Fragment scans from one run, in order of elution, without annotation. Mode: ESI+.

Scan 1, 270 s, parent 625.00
{"peaks": {"91.0546": 11, "115.0544": 13, "128.0621": 24, "149.0238": 16, "152.0614": 12, "171.0809": 24, "207.0660": 19, "273.1678": 42, "296.1479": 10, "335.1104": 35, "421.2412": 46, "435.2205": 29, "613.3405": 100, "614.3438": 27}}

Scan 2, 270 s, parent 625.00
{"peaks": {"91.0543": 9, "115.0539": 11, "128.0620": 19, "133.0882": 9, "149.0235": 13, "152.0615": 10, "171.0804": 19, "207.0653": 16, "273.1674": 38, "335.1104": 20, "421.2403": 34, "435.2196": 23, "613.3395": 100, "614.3434": 28}}

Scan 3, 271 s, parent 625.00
{"peaks": {"91.0543": 9, "115.0550": 9, "128.0616": 14, "133.0875": 8, "149.0238": 12, "171.0807": 12, "175.1183": 8, "207.0663": 15, "273.1677": 33, "335.1108": 13, "421.2415": 27, "435.2204": 16, "613.3404": 100, "614.3442": 27}}

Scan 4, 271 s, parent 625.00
{"peaks": {"91.0546": 8, "115.0545": 8, "128.0614": 9, "133.0877": 8, "149.0234": 13, "175.1178": 7, "207.0658": 15, "249.1103": 7, "273.1678": 34, "335.1107": 11, "421.2406": 24, "435.2192": 11, "613.3398": 100, "614.3435": 27}}

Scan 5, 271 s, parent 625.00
{"peaks": {"91.0544": 7, "133.0882": 8, "149.0234": 12, "175.1181": 6, "207.0655": 13, "249.1103": 7, "273.1675": 30, "335.1101": 10, "421.2404": 17, "435.2202": 7, "591.3588": 7, "613.3401": 100, "614.3443": 28, "615.3453": 6}}

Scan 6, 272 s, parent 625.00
{"peaks": {"91.0545": 4, "133.0873": 7, "149.0238": 9, "175.1178": 4, "207.0656": 9, "249.1102": 5, "273.1680": 19, "335.1100": 7, "421.2415": 6, "449.3105": 7, "591.3594": 6, "613.3407": 100, "614.3447": 27, "615.3469": 6}}

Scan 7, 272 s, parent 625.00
{"peaks": {"91.0546": 4, "133.0867": 7, "149.0233": 8, "177.1118": 3, "207.0654": 7, "249.1103": 4, "273.1674": 13, "335.1106": 6, "449.3092": 7, "591.3586": 7, "608.3848": 4, "613.3399": 100, "614.3436": 27, "615.3454": 7}}

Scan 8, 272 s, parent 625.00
{"peaks": {"91.0541": 4, "133.0873": 7, "149.0236": 9, "175.1190": 3, "207.0658": 8, "249.1106": 5, "273.1676": 11, "335.1104": 7, "449.3097": 9, "591.3575": 7, "608.3835": 4, "613.3400": 100, "614.3440": 27, "615.3449": 6}}

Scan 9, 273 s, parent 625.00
{"peaks": {"91.0545": 6, "133.0864": 7, "149.0235": 17, "207.0656": 15, "228.0662": 7, "249.0005": 7, "249.1107": 7, "265.1078": 6, "273.1677": 14, "335.1111": 9, "449.3092": 18, "591.3586": 7, "613.3400": 100, "614.3439": 27}}

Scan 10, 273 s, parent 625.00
{"peaks": {"91.0546": 15, "114.0925": 13, "149.0235": 41, "175.1180": 12, "207.0658": 34, "228.0663": 22, "249.0002": 27, "265.1073": 13, "273.1678": 23, "335.1107": 12, "409.1479": 16, "449.3092": 42, "613.3404": 100, "614.3438": 27}}

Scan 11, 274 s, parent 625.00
{"peaks": {"91.0546": 30, "114.0923": 35, "121.0284": 26, "135.0814": 26, "149.0237": 95, "207.0659": 72, "228.0657": 48, "249.0002": 86, "265.1075": 25, "273.1682": 44, "337.2099": 37, "409.1472": 49, "449.3096": 100, "613.3395": 70}}

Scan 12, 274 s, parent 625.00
{"peaks": {"91.0545": 25, "114.0921": 34, "121.0287": 31, "149.0235": 100, "175.1176": 21, "207.0655": 69, "228.0657": 44, "249.0002": 65, "273.1678": 39, "296.1473": 29, "337.2092": 41, "409.1470": 52, "421.1102": 22, "449.3091": 96}}

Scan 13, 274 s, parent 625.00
{"peaks": {"91.0546": 19, "114.0920": 22, "121.0289": 30, "149.0234": 85, "207.0655": 54, "228.0662": 35, "249.0002": 29, "273.1678": 30, "296.1473": 26, "337.2093": 26, "409.1476": 37, "421.1105": 20, "449.3094": 100, "450.3125": 24}}

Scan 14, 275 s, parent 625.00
{"peaks": {"91.0542": 14, "121.0286": 24, "149.0234": 57, "207.0659": 39, "228.0661": 28, "257.1075": 13, "273.1680": 21, "296.1472": 23, "337.2103": 13, "409.1484": 17, "421.1112": 15, "449.3098": 100, "450.3121": 25, "621.3834": 13}}

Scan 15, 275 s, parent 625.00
{"peaks": {"70.0654": 17, "77.0389": 19, "91.0542": 22, "105.0699": 14, "112.1121": 14, "121.0287": 34, "149.0235": 52, "207.0660": 39, "228.0662": 38, "273.1678": 20, "296.1477": 31, "449.3108": 100, "450.3137": 22, "621.3862": 15}}

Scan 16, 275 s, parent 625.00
{"peaks": {"91.0542": 18, "115.0548": 15, "121.0283": 41, "128.0630": 14, "149.0233": 57, "207.0656": 49, "228.0657": 63, "257.1068": 18, "273.1676": 18, "296.1468": 43, "449.3093": 100, "450.3121": 23, "465.2669": 17, "621.3822": 28}}

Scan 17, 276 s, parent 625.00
{"peaks": {"121.0283": 71, "128.0624": 24, "149.0233": 70, "171.0845": 23, "207.0653": 62, "228.0660": 100, "257.1069": 26, "296.1472": 65, "306.0213": 30, "449.3090": 83, "465.2665": 28, "479.2457": 26, "485.1997": 24, "621.3818": 41}}

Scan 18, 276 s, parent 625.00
{"peaks": {"121.0285": 100, "128.0603": 31, "149.0234": 84, "200.0711": 39, "207.0654": 68, "214.0869": 33, "228.0658": 98, "296.1471": 71, "306.0216": 40, "449.3087": 46, "465.2667": 45, "479.2469": 39, "485.1989": 35, "621.3825": 46}}

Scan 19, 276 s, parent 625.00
{"peaks": {"91.0543": 32, "115.0541": 28, "121.0285": 100, "128.0618": 34, "149.0236": 93, "184.0733": 30, "200.0708": 66, "207.0658": 65, "214.0864": 32, "228.0655": 49, "296.1468": 56, "465.2669": 58, "479.2462": 40, "621.3815": 48}}

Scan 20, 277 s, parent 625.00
{"peaks": {"91.0541": 28, "121.0286": 90, "128.0621": 31, "149.0234": 100, "156.0805": 25, "200.0712": 99, "207.0658": 58, "214.0867": 30, "296.1472": 42, "305.1003": 31, "421.1102": 26, "465.2673": 75, "479.2461": 41, "621.3832": 53}}

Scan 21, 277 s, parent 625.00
{"peaks": {"91.0547": 23, "121.0286": 70, "128.0622": 22, "149.0236": 98, "156.0804": 24, "200.0711": 100, "207.0657": 40, "296.1474": 33, "305.0998": 36, "421.1111": 20, "465.2662": 56, "479.2456": 39, "485.3331": 27, "621.3829": 54}}

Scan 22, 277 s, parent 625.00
{"peaks": {"91.0544": 18, "121.0287": 53, "128.0618": 19, "149.0236": 90, "156.0805": 22, "200.0710": 100, "207.0656": 29, "296.1472": 26, "305.1003": 41, "465.2667": 35, "479.2464": 37, "485.3343": 25, "621.3825": 51, "622.3875": 16}}

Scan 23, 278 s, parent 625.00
{"peaks": {"121.0287": 51, "128.0614": 17, "149.0235": 85, "156.0804": 21, "172.0780": 15, "200.0710": 100, "207.0657": 26, "296.1471": 19, "305.1001": 40, "465.2666": 25, "479.2458": 35, "485.3320": 17, "621.3828": 48, "622.3860": 14}}

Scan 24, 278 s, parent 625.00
{"peaks": {"112.1123": 13, "121.0288": 60, "128.0618": 18, "149.0237": 83, "156.0810": 20, "172.0786": 14, "189.0909": 16, "200.0710": 100, "201.0741": 13, "207.0656": 23, "305.1000": 40, "465.2663": 28, "479.2462": 29, "621.3833": 39}}

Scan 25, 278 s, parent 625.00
{"peaks": {"112.1124": 16, "121.0287": 84, "128.0616": 21, "149.0236": 86, "156.0816": 20, "171.0809": 19, "189.0912": 23, "200.0710": 100, "207.0655": 23, "305.1003": 44, "465.2666": 36, "476.1533": 20, "479.2465": 24, "621.3835": 36}}

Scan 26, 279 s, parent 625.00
{"peaks": {"121.0286": 99, "128.0615": 23, "149.0235": 100, "156.0808": 19, "171.0805": 23, "189.0908": 26, "200.0709": 97, "207.0658": 26, "305.0998": 54, "465.2664": 44, "476.1529": 35, "479.2462": 22, "582.1581": 19, "621.3831": 43}}

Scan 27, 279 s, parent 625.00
{"peaks": {"121.0288": 68, "128.0615": 17, "149.0236": 100, "171.0807": 15, "189.0916": 19, "200.0711": 74, "207.0656": 21, "305.1001": 52, "465.2668": 32, "476.1532": 36, "479.2467": 15, "502.2428": 16, "582.1584": 14, "621.3834": 35}}

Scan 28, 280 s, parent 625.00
{"peaks": {"121.0287": 38, "128.0619": 11, "149.0235": 100, "156.0809": 10, "200.0709": 71, "201.0738": 10, "207.0654": 17, "305.0998": 54, "465.2661": 22, "476.1524": 32, "479.2454": 12, "502.2436": 17, "582.1577": 9, "621.3830": 28}}

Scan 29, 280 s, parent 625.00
{"peaks": {"121.0286": 21, "128.0613": 10, "149.0234": 100, "156.0811": 9, "200.0708": 77, "201.0743": 10, "207.0656": 18, "282.1497": 9, "305.0999": 53, "465.2669": 23, "476.1525": 32, "479.2462": 11, "502.2433": 17, "621.3824": 23}}

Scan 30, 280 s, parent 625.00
{"peaks": {"121.0284": 15, "133.0871": 12, "149.0234": 100, "200.0706": 79, "201.0733": 11, "207.0656": 20, "214.1227": 12, "305.0995": 48, "465.2666": 34, "476.1524": 36, "479.2454": 16, "502.2430": 14, "582.1583": 12, "621.3827": 22}}

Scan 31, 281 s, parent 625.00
{"peaks": {"133.0868": 18, "149.0233": 100, "200.0709": 73, "207.0655": 24, "214.1228": 24, "296.2006": 13, "305.0999": 49, "465.2664": 47, "476.1526": 45, "479.2460": 23, "502.2426": 14, "562.3928": 12, "582.1586": 26, "621.3828": 26}}

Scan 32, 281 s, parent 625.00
{"peaks": {"133.0868": 16, "149.0234": 100, "200.0712": 52, "207.0653": 27, "214.1229": 35, "296.2010": 22, "305.0996": 46, "465.2670": 54, "476.1527": 50, "479.2462": 32, "549.3060": 16, "562.3936": 20, "582.1577": 41, "621.3824": 29}}

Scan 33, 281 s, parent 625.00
{"peaks": {"149.0233": 100, "200.0712": 32, "207.0653": 29, "214.1225": 41, "224.1434": 17, "296.2012": 28, "305.0997": 51, "454.3271": 17, "465.2662": 51, "476.1519": 56, "479.2455": 32, "562.3925": 31, "582.1575": 38, "621.3824": 28}}

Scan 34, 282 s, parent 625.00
{"peaks": {"149.0234": 100, "199.0990": 15, "200.0711": 31, "207.0654": 28, "214.1227": 44, "296.2006": 27, "305.0997": 50, "454.3270": 18, "465.2667": 45, "476.1525": 67, "479.2460": 31, "562.3931": 50, "582.1572": 24, "621.3821": 20}}

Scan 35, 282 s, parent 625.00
{"peaks": {"149.0234": 100, "156.0806": 15, "200.0710": 41, "207.0653": 24, "214.1231": 38, "296.2007": 25, "305.0995": 50, "465.2665": 43, "476.1523": 88, "477.1556": 19, "479.2460": 24, "502.2430": 18, "562.3932": 47, "563.3958": 14}}

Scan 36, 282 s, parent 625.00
{"peaks": {"121.0284": 10, "149.0234": 93, "156.0803": 13, "200.0712": 53, "207.0654": 18, "214.1227": 28, "296.2010": 18, "305.0999": 48, "465.2664": 33, "476.1524": 100, "477.1564": 21, "479.2464": 15, "502.2437": 16, "562.3931": 30}}

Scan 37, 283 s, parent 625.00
{"peaks": {"121.0287": 11, "149.0234": 100, "156.0802": 15, "200.0710": 72, "201.0743": 10, "207.0652": 18, "214.1229": 26, "296.2012": 17, "305.0999": 50, "465.2667": 25, "476.1525": 92, "477.1556": 20, "479.2458": 11, "562.3936": 20}}

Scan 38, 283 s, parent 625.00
{"peaks": {"121.0285": 10, "149.0233": 100, "156.0804": 16, "200.0709": 94, "201.0742": 13, "207.0655": 19, "214.1228": 26, "247.0579": 10, "296.2013": 17, "305.0999": 50, "465.2667": 17, "476.1525": 63, "477.1565": 14, "562.3927": 13}}

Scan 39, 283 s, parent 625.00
{"peaks": {"112.1124": 9, "121.0287": 9, "149.0235": 86, "156.0808": 17, "199.0994": 9, "200.0708": 100, "201.0742": 14, "207.0654": 17, "214.1230": 27, "247.0584": 8, "296.2010": 17, "305.1001": 45, "476.1526": 28, "562.3936": 10}}

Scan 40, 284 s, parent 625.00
{"peaks": {"112.1122": 8, "121.0286": 7, "149.0233": 75, "156.0808": 18, "199.0992": 12, "200.0706": 100, "201.0738": 14, "207.0653": 16, "214.1227": 34, "247.0577": 7, "296.2005": 20, "305.0997": 37, "476.1526": 10, "562.3926": 12}}

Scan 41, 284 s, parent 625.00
{"peaks": {"128.0612": 7, "149.0235": 56, "154.0648": 7, "156.0809": 19, "184.1125": 8, "199.0995": 15, "200.0708": 100, "201.0738": 14, "207.0657": 13, "214.1228": 45, "215.1264": 7, "296.2008": 28, "305.0999": 29, "562.3935": 14}}

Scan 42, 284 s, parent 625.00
{"peaks": {"149.0233": 33, "154.0648": 7, "156.0809": 18, "184.1122": 7, "199.0990": 15, "200.0706": 100, "200.1430": 7, "201.0731": 14, "207.0655": 8, "214.1227": 43, "215.1260": 7, "296.2006": 27, "305.0998": 17, "562.3929": 13}}

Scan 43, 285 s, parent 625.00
{"peaks": {"128.0612": 5, "149.0236": 16, "154.0658": 6, "156.0810": 15, "172.0761": 6, "199.0995": 9, "200.0710": 100, "200.1434": 5, "201.0739": 15, "207.0656": 6, "214.1232": 28, "296.2012": 18, "305.1004": 8, "562.3939": 9}}

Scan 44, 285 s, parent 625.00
{"peaks": {"128.0613": 5, "149.0234": 10, "154.0653": 7, "156.0809": 13, "172.0757": 6, "184.0736": 4, "199.0992": 5, "200.0708": 100, "201.0734": 14, "207.0657": 5, "214.1227": 16, "296.2011": 10, "305.1005": 4, "562.3929": 7}}

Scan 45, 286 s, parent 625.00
{"peaks": {"128.0612": 5, "149.0233": 10, "154.0652": 8, "156.0806": 11, "172.0756": 5, "184.0733": 6, "200.0708": 100, "201.0741": 14, "207.0656": 6, "214.1227": 8, "296.2005": 6, "453.1725": 6, "562.3932": 6, "582.1584": 5}}

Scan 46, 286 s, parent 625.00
{"peaks": {"104.1070": 5, "149.0234": 14, "154.0653": 9, "156.0809": 11, "184.0733": 9, "200.0707": 100, "201.0735": 15, "207.0654": 8, "214.1226": 5, "396.2273": 5, "442.2546": 6, "453.1729": 11, "562.3925": 9, "582.1576": 10}}

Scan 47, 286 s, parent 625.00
{"peaks": {"149.0235": 22, "154.0651": 10, "156.0807": 11, "184.0734": 12, "200.0709": 100, "201.0742": 13, "207.0659": 12, "305.1008": 8, "396.2278": 9, "442.2546": 7, "453.1736": 20, "509.2938": 9, "562.3929": 15, "582.1578": 17}}

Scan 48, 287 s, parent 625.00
{"peaks": {"149.0233": 37, "154.0653": 12, "156.0802": 12, "184.0733": 17, "200.0705": 100, "201.0737": 12, "207.0651": 25, "305.1005": 12, "396.2271": 16, "453.1726": 30, "509.2921": 23, "523.2718": 14, "562.3923": 34, "582.1570": 29}}

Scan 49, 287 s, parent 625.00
{"peaks": {"91.0546": 24, "112.1120": 24, "128.0615": 26, "149.0237": 70, "200.0711": 100, "207.0655": 58, "311.1828": 23, "453.1740": 39, "509.2924": 56, "523.2727": 39, "552.1481": 30, "562.3937": 99, "563.3968": 28, "582.1589": 39}}

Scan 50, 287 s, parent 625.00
{"peaks": {"91.0547": 19, "112.1121": 20, "128.0618": 22, "133.0868": 16, "149.0231": 44, "200.0711": 27, "207.0659": 41, "214.1230": 16, "311.1826": 18, "509.2927": 36, "523.2714": 37, "552.1471": 22, "562.3933": 100, "563.3967": 30}}

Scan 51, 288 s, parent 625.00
{"peaks": {"91.0546": 14, "112.1122": 14, "128.0614": 14, "133.0860": 11, "149.0235": 29, "207.0655": 25, "214.1229": 12, "365.1944": 12, "421.1105": 11, "509.2925": 23, "516.2593": 11, "523.2723": 29, "562.3932": 100, "563.3962": 30}}

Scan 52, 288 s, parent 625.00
{"peaks": {"91.0546": 12, "112.1126": 13, "118.0656": 11, "128.0608": 11, "133.0869": 14, "145.0750": 11, "149.0233": 27, "207.0655": 20, "365.1931": 12, "509.2925": 24, "516.2596": 12, "523.2725": 25, "562.3934": 100, "563.3961": 30}}

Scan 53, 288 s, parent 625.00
{"peaks": {"91.0543": 12, "118.0657": 20, "128.0633": 12, "133.0875": 15, "145.0759": 24, "149.0237": 31, "207.0658": 19, "227.1545": 12, "365.1928": 13, "509.2932": 32, "516.2601": 14, "523.2723": 24, "562.3936": 100, "563.3956": 30}}

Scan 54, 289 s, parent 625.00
{"peaks": {"91.0546": 17, "118.0652": 37, "128.0637": 15, "145.0763": 45, "149.0234": 39, "207.0659": 23, "227.1545": 23, "365.1934": 18, "450.2939": 15, "509.2933": 41, "516.2595": 20, "523.2719": 24, "562.3938": 100, "563.3969": 29}}

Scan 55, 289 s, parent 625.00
{"peaks": {"91.0544": 23, "118.0654": 67, "145.0762": 82, "149.0233": 55, "207.0658": 34, "227.1550": 41, "365.1932": 26, "450.2926": 25, "509.2930": 59, "516.2587": 34, "523.2724": 27, "544.2648": 23, "562.3936": 100, "563.3959": 29}}

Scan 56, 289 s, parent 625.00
{"peaks": {"91.0546": 27, "118.0656": 87, "145.0759": 100, "149.0236": 71, "207.0658": 41, "227.1546": 54, "365.1937": 30, "450.2940": 33, "509.2932": 67, "516.2593": 57, "523.2722": 27, "544.2653": 27, "562.3939": 80, "563.3966": 24}}

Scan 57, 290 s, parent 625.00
{"peaks": {"91.0543": 21, "118.0654": 86, "145.0761": 100, "149.0233": 65, "207.0654": 31, "214.1224": 19, "227.1544": 51, "305.0999": 24, "365.1932": 23, "450.2928": 38, "509.2929": 64, "516.2590": 62, "523.2724": 22, "562.3929": 49}}

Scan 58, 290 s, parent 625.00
{"peaks": {"91.0542": 17, "118.0653": 84, "145.0761": 100, "149.0235": 62, "207.0654": 27, "214.1225": 22, "227.1548": 54, "305.1000": 21, "365.1931": 21, "450.2933": 37, "509.2932": 66, "516.2584": 44, "523.2720": 20, "562.3935": 42}}

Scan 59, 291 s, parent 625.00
{"peaks": {"91.0543": 17, "118.0653": 84, "145.0761": 100, "149.0234": 62, "207.0654": 26, "214.1223": 27, "227.1549": 55, "305.1000": 21, "365.1932": 26, "450.2933": 30, "509.2929": 67, "516.2594": 34, "523.2719": 25, "562.3939": 53}}

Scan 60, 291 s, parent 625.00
{"peaks": {"118.0653": 78, "145.0761": 100, "149.0235": 74, "207.0657": 35, "214.0865": 27, "214.1226": 28, "227.1550": 53, "365.1935": 37, "450.2937": 27, "509.2931": 72, "516.2592": 31, "523.2725": 36, "562.3937": 74, "563.3966": 21}}

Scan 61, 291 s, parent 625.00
{"peaks": {"118.0653": 59, "145.0760": 72, "149.0235": 79, "207.0655": 42, "214.0867": 41, "214.1236": 22, "227.1547": 39, "365.1934": 49, "450.2937": 23, "509.2934": 71, "516.2588": 31, "523.2714": 42, "562.3935": 100, "563.3964": 29}}

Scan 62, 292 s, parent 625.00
{"peaks": {"91.0547": 19, "118.0656": 28, "145.0754": 30, "149.0237": 79, "207.0659": 45, "214.0868": 36, "318.0980": 28, "365.1934": 46, "509.2936": 63, "516.2596": 31, "523.2729": 40, "544.2660": 24, "562.3943": 100, "563.3967": 29}}

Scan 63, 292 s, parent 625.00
{"peaks": {"117.0587": 23, "149.0235": 99, "207.0658": 56, "214.0865": 25, "318.0980": 42, "358.0904": 23, "365.1935": 51, "450.2935": 22, "509.2930": 81, "516.2593": 45, "523.2725": 41, "544.2648": 25, "562.3934": 100, "563.3965": 28}}

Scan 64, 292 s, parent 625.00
{"peaks": {"117.0586": 24, "149.0236": 100, "160.0763": 25, "207.0658": 56, "318.0984": 44, "358.0899": 25, "365.1939": 50, "450.2935": 28, "509.2939": 88, "516.2598": 64, "523.2725": 35, "539.1743": 19, "562.3933": 60, "563.3971": 18}}

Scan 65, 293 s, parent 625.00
{"peaks": {"117.0586": 29, "149.0237": 100, "160.0762": 27, "207.0659": 55, "318.0976": 42, "358.0900": 26, "365.1936": 53, "450.2941": 30, "509.2932": 72, "516.2596": 66, "517.2625": 18, "523.2727": 29, "539.1745": 17, "562.3918": 31}}

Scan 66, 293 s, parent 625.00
{"peaks": {"117.0589": 28, "149.0238": 100, "160.0761": 27, "207.0659": 56, "297.2179": 15, "318.0979": 44, "358.0897": 26, "365.1932": 46, "367.2086": 15, "450.2943": 31, "509.2934": 52, "516.2598": 43, "523.2729": 21, "539.1742": 18}}

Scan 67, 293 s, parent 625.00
{"peaks": {"117.0587": 18, "149.0237": 100, "160.0762": 18, "207.0657": 56, "233.2016": 12, "297.2175": 17, "318.0979": 47, "358.0900": 29, "365.1937": 32, "450.2938": 30, "509.2937": 29, "516.2593": 20, "523.2724": 14, "539.1739": 18}}

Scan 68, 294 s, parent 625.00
{"peaks": {"149.0235": 100, "169.1337": 12, "207.0655": 58, "215.1388": 11, "233.2015": 14, "297.2173": 22, "318.0975": 48, "358.0899": 34, "365.1932": 21, "421.1109": 12, "450.2935": 31, "509.2923": 12, "523.2728": 10, "539.1737": 20}}

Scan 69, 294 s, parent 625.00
{"peaks": {"149.0236": 100, "169.1338": 15, "207.0656": 61, "215.1392": 14, "233.2019": 14, "297.2179": 25, "318.0975": 45, "358.0898": 33, "365.1935": 13, "421.1107": 14, "450.2941": 43, "451.2964": 10, "463.3251": 9, "539.1740": 19}}

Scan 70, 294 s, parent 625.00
{"peaks": {"149.0236": 100, "169.1336": 15, "207.0657": 68, "215.1393": 15, "233.2020": 17, "297.2175": 26, "318.0979": 39, "358.0900": 26, "365.1938": 12, "421.1112": 18, "450.2940": 60, "451.2972": 14, "463.3258": 11, "539.1743": 17}}

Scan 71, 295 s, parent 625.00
{"peaks": {"149.0237": 100, "151.1229": 17, "207.0660": 84, "215.1399": 15, "233.2016": 23, "297.2177": 24, "318.0981": 29, "358.0902": 19, "365.1938": 14, "421.1112": 25, "450.2943": 76, "451.2977": 17, "463.3264": 13, "539.1752": 17}}

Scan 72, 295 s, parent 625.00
{"peaks": {"149.0236": 97, "151.1225": 25, "207.0655": 100, "233.2019": 40, "297.2173": 16, "318.0985": 18, "365.1940": 19, "367.2084": 20, "384.2039": 18, "421.1114": 36, "450.2936": 74, "451.2961": 17, "463.3253": 15, "539.1743": 19}}

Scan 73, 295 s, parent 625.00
{"peaks": {"69.0449": 18, "133.0873": 21, "149.0239": 89, "151.1231": 43, "207.0660": 100, "229.0488": 21, "233.2020": 70, "365.1938": 25, "367.2091": 27, "384.2044": 26, "421.1115": 46, "450.2942": 50, "539.1743": 20, "553.3198": 24}}

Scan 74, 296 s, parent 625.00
{"peaks": {"69.0449": 25, "149.0236": 87, "151.1231": 60, "207.0659": 100, "229.0483": 33, "233.2017": 94, "365.1936": 29, "367.2084": 40, "384.2035": 25, "421.1107": 66, "450.2938": 30, "465.1375": 33, "539.1744": 26, "553.3192": 31}}

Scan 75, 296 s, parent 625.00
{"peaks": {"69.0448": 24, "91.0546": 24, "149.0236": 90, "151.1230": 61, "207.0658": 99, "229.0475": 40, "233.2018": 100, "365.1937": 32, "367.2082": 44, "421.1111": 79, "465.1375": 49, "539.1742": 29, "553.3196": 28, "567.2981": 29}}

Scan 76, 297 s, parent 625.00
{"peaks": {"91.0547": 25, "149.0237": 97, "151.1228": 44, "207.0659": 100, "214.0872": 26, "229.0476": 50, "233.2019": 74, "365.1938": 36, "367.2087": 49, "421.1111": 89, "465.1384": 52, "539.1744": 36, "553.3192": 31, "567.2990": 36}}

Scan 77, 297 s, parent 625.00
{"peaks": {"69.0444": 48, "77.0387": 28, "91.0544": 37, "149.0239": 91, "207.0662": 100, "214.0874": 28, "229.0484": 45, "233.2029": 46, "365.1947": 36, "367.2104": 42, "421.1122": 88, "465.1386": 31, "553.3215": 31, "567.2996": 28}}

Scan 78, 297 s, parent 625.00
{"peaks": {"69.0447": 27, "77.0392": 29, "84.9598": 25, "91.0543": 35, "149.0237": 95, "207.0658": 100, "229.0486": 44, "233.2018": 25, "302.2126": 33, "365.1943": 36, "367.2091": 38, "421.1118": 89, "553.3212": 39, "567.3010": 33}}

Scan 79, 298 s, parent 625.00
{"peaks": {"91.0542": 22, "115.0544": 17, "149.0236": 98, "207.0656": 100, "214.0865": 20, "229.0473": 36, "265.1068": 21, "302.2118": 69, "361.2194": 18, "365.1930": 30, "367.2083": 31, "421.1110": 92, "553.3192": 55, "567.2980": 42}}

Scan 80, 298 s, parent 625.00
{"peaks": {"91.0547": 19, "115.0548": 16, "149.0237": 100, "207.0657": 93, "229.0478": 30, "265.1077": 22, "302.2120": 97, "303.2155": 19, "361.2199": 17, "365.1932": 23, "367.2093": 26, "421.1112": 89, "553.3198": 61, "567.2994": 36}}

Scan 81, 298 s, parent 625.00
{"peaks": {"91.0543": 17, "149.0236": 100, "207.0658": 88, "229.0478": 30, "265.1080": 23, "302.2120": 91, "303.2148": 18, "365.1931": 22, "367.2089": 25, "421.1108": 92, "422.1142": 16, "553.3194": 72, "554.3226": 18, "567.2990": 27}}

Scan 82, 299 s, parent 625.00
{"peaks": {"91.0546": 19, "149.0237": 100, "207.0656": 82, "229.0475": 30, "261.1105": 18, "265.1086": 23, "302.2115": 72, "365.1935": 24, "367.2080": 25, "421.1110": 91, "479.2743": 23, "553.3190": 97, "554.3234": 24, "567.2988": 27}}

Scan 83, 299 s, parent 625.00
{"peaks": {"91.0543": 13, "149.0237": 65, "207.0655": 50, "229.0477": 17, "261.1107": 17, "265.1081": 16, "302.2115": 29, "365.1930": 19, "367.2077": 22, "421.1112": 61, "479.2740": 34, "553.3195": 100, "554.3246": 25, "567.2988": 22}}

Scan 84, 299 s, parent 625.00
{"peaks": {"129.0679": 11, "149.0236": 47, "207.0659": 36, "261.1105": 17, "265.1083": 13, "365.1930": 17, "367.2089": 19, "421.1108": 40, "450.2932": 11, "479.2733": 66, "480.2766": 15, "553.3195": 100, "554.3224": 25, "567.2980": 24}}

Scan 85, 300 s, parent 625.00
{"peaks": {"129.0673": 13, "130.0511": 14, "149.0235": 36, "207.0653": 28, "261.1102": 18, "365.1927": 15, "367.2084": 21, "421.1103": 27, "450.2929": 13, "479.2727": 100, "480.2764": 25, "553.3191": 71, "554.3231": 17, "567.2982": 24}}

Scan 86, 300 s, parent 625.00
{"peaks": {"129.0668": 11, "130.0513": 14, "147.0778": 9, "149.0238": 22, "207.0660": 17, "261.1109": 12, "365.1929": 9, "367.2089": 15, "421.1111": 14, "450.2946": 12, "479.2733": 100, "480.2767": 24, "553.3198": 32, "567.2986": 16}}

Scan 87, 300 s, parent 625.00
{"peaks": {"129.0666": 11, "130.0506": 14, "147.0771": 8, "149.0234": 18, "207.0656": 14, "261.1107": 9, "275.2005": 8, "367.2090": 14, "421.1115": 10, "450.2938": 13, "479.2729": 100, "480.2763": 25, "553.3192": 19, "567.2975": 11}}

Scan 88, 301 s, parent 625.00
{"peaks": {"129.0666": 10, "130.0507": 14, "147.0772": 9, "149.0234": 16, "207.0656": 12, "229.0477": 8, "275.2010": 9, "367.2088": 12, "421.1108": 8, "450.2938": 13, "479.2728": 100, "480.2762": 24, "553.3193": 16, "567.2967": 9}}

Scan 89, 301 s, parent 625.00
{"peaks": {"129.0665": 11, "130.0505": 16, "147.0770": 9, "149.0237": 15, "207.0652": 11, "229.0479": 8, "275.2005": 9, "367.2086": 9, "421.1105": 8, "450.2930": 8, "462.2494": 7, "479.2724": 100, "480.2758": 24, "553.3187": 14}}

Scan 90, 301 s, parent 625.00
{"peaks": {"129.0663": 11, "130.0502": 16, "147.0767": 9, "149.0232": 16, "207.0652": 11, "229.0476": 8, "275.2007": 10, "421.1101": 8, "461.2614": 6, "462.2494": 7, "479.2722": 100, "480.2752": 25, "495.2417": 7, "553.3183": 12}}

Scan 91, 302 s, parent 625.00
{"peaks": {"129.0664": 11, "130.0505": 17, "147.0767": 9, "149.0235": 22, "207.0655": 13, "229.0473": 9, "275.2007": 10, "421.1108": 9, "461.2623": 6, "462.2502": 7, "479.2728": 100, "480.2758": 26, "495.2425": 7, "553.3190": 12}}

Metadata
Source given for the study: cover crops
Material: root exudate
Method: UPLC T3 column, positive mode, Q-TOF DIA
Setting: hydroponic
Study: CoverCrop RootExudates LCMS/MS DIA
Accession: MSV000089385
